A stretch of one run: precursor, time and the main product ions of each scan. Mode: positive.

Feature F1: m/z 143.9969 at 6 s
STRONG (> 25 %):
84.9598	120.0237	122.0193
MEDIUM (5–25 %):
83.9299	97.0076	102.9479	102.9702	121.9663
WEAK (≤ 5 %):
84.9377	120.9810	125.9637

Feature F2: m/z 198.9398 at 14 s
STRONG (> 25 %):
84.9598	141.1022	190.9886
MEDIUM (5–25 %):
102.9704	129.1019	134.9989	153.0094	162.9938	172.9782	183.1241	191.9895
WEAK (≤ 5 %):
70.0654	72.0811	84.0809	113.1075	116.9881	142.1055	144.9833

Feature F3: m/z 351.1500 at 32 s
STRONG (> 25 %):
333.1440
MEDIUM (5–25 %):
64.9324	84.0813	130.0866

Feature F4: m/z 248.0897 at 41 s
STRONG (> 25 %):
248.0888
MEDIUM (5–25 %):
50.9332	70.0657	148.0868	149.0816

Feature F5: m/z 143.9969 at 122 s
STRONG (> 25 %):
84.9599	120.0236	122.0193
MEDIUM (5–25 %):
97.0076	102.0132	102.9703	121.9662
WEAK (≤ 5 %):
78.9972	120.9808

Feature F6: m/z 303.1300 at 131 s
STRONG (> 25 %):
84.0810	195.0922	285.1235	303.1331
MEDIUM (5–25 %):
97.0784	144.8620

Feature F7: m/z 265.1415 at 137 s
STRONG (> 25 %):
265.1406
MEDIUM (5–25 %):
120.0806	163.0874	180.1113	205.0969

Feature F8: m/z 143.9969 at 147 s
STRONG (> 25 %):
84.9598	120.0236	121.9662	122.0193
MEDIUM (5–25 %):
62.9295	97.0077	102.0130	102.9702	120.9810
WEAK (≤ 5 %):
103.9554

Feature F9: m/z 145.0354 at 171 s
STRONG (> 25 %):
121.9660	122.0192
MEDIUM (5–25 %):
62.9295	84.9597	97.0075	103.9558
WEAK (≤ 5 %):
117.0700

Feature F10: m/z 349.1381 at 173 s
STRONG (> 25 %):
349.1364
MEDIUM (5–25 %):
72.0814	84.0805	125.0231	128.9614	153.0989	167.0326	183.8427	280.1391	289.1146

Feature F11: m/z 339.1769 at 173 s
STRONG (> 25 %):
339.1775
MEDIUM (5–25 %):
84.0813	106.0238	115.0093	117.1195	163.0105

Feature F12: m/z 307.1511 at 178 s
STRONG (> 25 %):
263.1614	307.1521
MEDIUM (5–25 %):
84.0808	208.1320

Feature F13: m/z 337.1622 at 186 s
STRONG (> 25 %):
337.1624
MEDIUM (5–25 %):
84.0809	137.0457	234.0888

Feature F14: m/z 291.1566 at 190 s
STRONG (> 25 %):
291.1570
MEDIUM (5–25 %):
69.0701	86.0964	93.0692	103.9185	107.0854	109.0647	120.9715	135.0800	149.0967	226.2163	243.9443	273.1837
WEAK (≤ 5 %):
104.9165

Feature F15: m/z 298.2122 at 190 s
STRONG (> 25 %):
156.1136	298.2115
MEDIUM (5–25 %):
120.0704	262.9515
WEAK (≤ 5 %):
57.9257	121.9745	127.8603	128.9840

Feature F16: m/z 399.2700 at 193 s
STRONG (> 25 %):
399.2726
MEDIUM (5–25 %):
71.9621	209.7775

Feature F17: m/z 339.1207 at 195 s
STRONG (> 25 %):
339.1203
WEAK (≤ 5 %):
75.9946	84.0810	90.8957	116.8434	156.1021	204.7882	210.1484	289.1562	320.1848

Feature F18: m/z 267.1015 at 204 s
STRONG (> 25 %):
221.0971	225.0910	249.0913	267.0994
MEDIUM (5–25 %):
107.0491	145.0647	179.0849	207.0810	249.1490
WEAK (≤ 5 %):
59.8865	77.0893	145.1021	226.0951

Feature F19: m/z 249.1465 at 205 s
STRONG (> 25 %):
249.1463
MEDIUM (5–25 %):
185.0359	194.0410
WEAK (≤ 5 %):
135.0802	226.9578

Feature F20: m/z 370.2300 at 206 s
STRONG (> 25 %):
370.2293
MEDIUM (5–25 %):
84.0809	173.1314	353.2474

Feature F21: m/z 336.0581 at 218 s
STRONG (> 25 %):
336.0630
MEDIUM (5–25 %):
92.9636	210.1119	268.8871

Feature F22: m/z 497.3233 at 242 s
STRONG (> 25 %):
497.3250
MEDIUM (5–25 %):
75.0267	86.0970	98.0600	108.0478
WEAK (≤ 5 %):
53.9735

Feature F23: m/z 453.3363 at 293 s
STRONG (> 25 %):
95.0857	105.0698	107.0852	119.0855	121.1011	133.1011	135.1170	145.1011	159.1169	173.1323	175.1479	187.1479	189.1636	191.1792	199.1484	201.1636	203.1792	453.3400

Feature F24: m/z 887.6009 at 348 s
STRONG (> 25 %):
495.3073
MEDIUM (5–25 %):
277.8023	366.7206	415.2791	442.1466	496.3102	759.2158

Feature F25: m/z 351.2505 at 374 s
STRONG (> 25 %):
351.2507
MEDIUM (5–25 %):
106.9843	173.1396

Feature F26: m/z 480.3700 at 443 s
STRONG (> 25 %):
480.3682
MEDIUM (5–25 %):
65.9622	276.2089	292.2239	476.8829

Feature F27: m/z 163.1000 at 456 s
STRONG (> 25 %):
113.9637	131.9743	163.0977
MEDIUM (5–25 %):
72.9374	90.9477	122.0714
WEAK (≤ 5 %):
51.9090	98.9401	100.0242	105.0333	107.0855	118.0350	121.0756	123.0794	140.9727

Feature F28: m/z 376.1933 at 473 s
STRONG (> 25 %):
335.1663
MEDIUM (5–25 %):
331.1348	333.1499	336.1714
WEAK (≤ 5 %):
72.9373	353.1768

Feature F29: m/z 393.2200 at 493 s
STRONG (> 25 %):
309.1504	329.1769	347.1879
MEDIUM (5–25 %):
307.1349	311.1661	327.1621	330.1786
WEAK (≤ 5 %):
123.8358	177.2003	212.2514	339.0763

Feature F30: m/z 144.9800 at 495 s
STRONG (> 25 %):
121.9661
MEDIUM (5–25 %):
62.9294	103.9556
WEAK (≤ 5 %):
144.9823

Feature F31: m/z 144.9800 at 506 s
STRONG (> 25 %):
121.9662
MEDIUM (5–25 %):
62.9295	103.9556	144.9823

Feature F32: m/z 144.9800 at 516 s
STRONG (> 25 %):
121.9662
MEDIUM (5–25 %):
62.9295	103.9556	144.9822

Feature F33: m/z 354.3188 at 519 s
STRONG (> 25 %):
61.0109	75.0263	77.0055	79.0212	93.0366	95.0159	117.0732	131.0885
MEDIUM (5–25 %):
62.9901	71.0858	99.1018	100.9752	107.0521	143.1575	210.8034	235.7949	313.2920	331.3023

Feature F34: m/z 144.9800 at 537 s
STRONG (> 25 %):
121.9661
MEDIUM (5–25 %):
62.9294	103.9555
WEAK (≤ 5 %):
120.9649	144.9820

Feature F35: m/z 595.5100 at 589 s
STRONG (> 25 %):
310.3118	311.3133
MEDIUM (5–25 %):
309.3275	310.3366	312.3177	327.3363	328.3399	595.5123
WEAK (≤ 5 %):
59.9648	132.0571	343.7820	454.4648	554.5440

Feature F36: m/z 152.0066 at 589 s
STRONG (> 25 %):
88.0043	97.0093
MEDIUM (5–25 %):
50.0783	75.0554	89.0019	89.0305

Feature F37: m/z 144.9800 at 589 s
STRONG (> 25 %):
121.9661
MEDIUM (5–25 %):
62.9294	103.9555
WEAK (≤ 5 %):
120.9649	144.9821

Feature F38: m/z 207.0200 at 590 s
STRONG (> 25 %):
115.9640	133.9745
MEDIUM (5–25 %):
165.9909	184.0016
WEAK (≤ 5 %):
116.9718

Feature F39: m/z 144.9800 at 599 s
STRONG (> 25 %):
121.9661
MEDIUM (5–25 %):
62.9294	103.9556
WEAK (≤ 5 %):
144.9821

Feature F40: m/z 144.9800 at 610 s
STRONG (> 25 %):
121.9662
MEDIUM (5–25 %):
62.9295	103.9555
WEAK (≤ 5 %):
144.9823

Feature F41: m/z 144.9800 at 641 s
STRONG (> 25 %):
121.9661
MEDIUM (5–25 %):
62.9294	103.9555
WEAK (≤ 5 %):
144.9824

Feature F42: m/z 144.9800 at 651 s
STRONG (> 25 %):
121.9661
MEDIUM (5–25 %):
62.9294	103.9553	144.9829

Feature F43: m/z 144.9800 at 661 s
STRONG (> 25 %):
121.9660
MEDIUM (5–25 %):
62.9294	103.9554
WEAK (≤ 5 %):
144.9819

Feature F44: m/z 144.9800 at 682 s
STRONG (> 25 %):
121.9660
MEDIUM (5–25 %):
62.9294	103.9553

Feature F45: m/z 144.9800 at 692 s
STRONG (> 25 %):
121.9661
MEDIUM (5–25 %):
62.9294	103.9557	144.9824

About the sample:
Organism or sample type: Rattus norvegicus
Acquired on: Q Exactive
Method: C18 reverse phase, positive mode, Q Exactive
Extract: 50% MeOH
Material: cecum
Setting: site MI
Data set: CMI - SEED - Cecum Metabolomics
Keywords: rat, cecum, SEED, CMI
MassIVE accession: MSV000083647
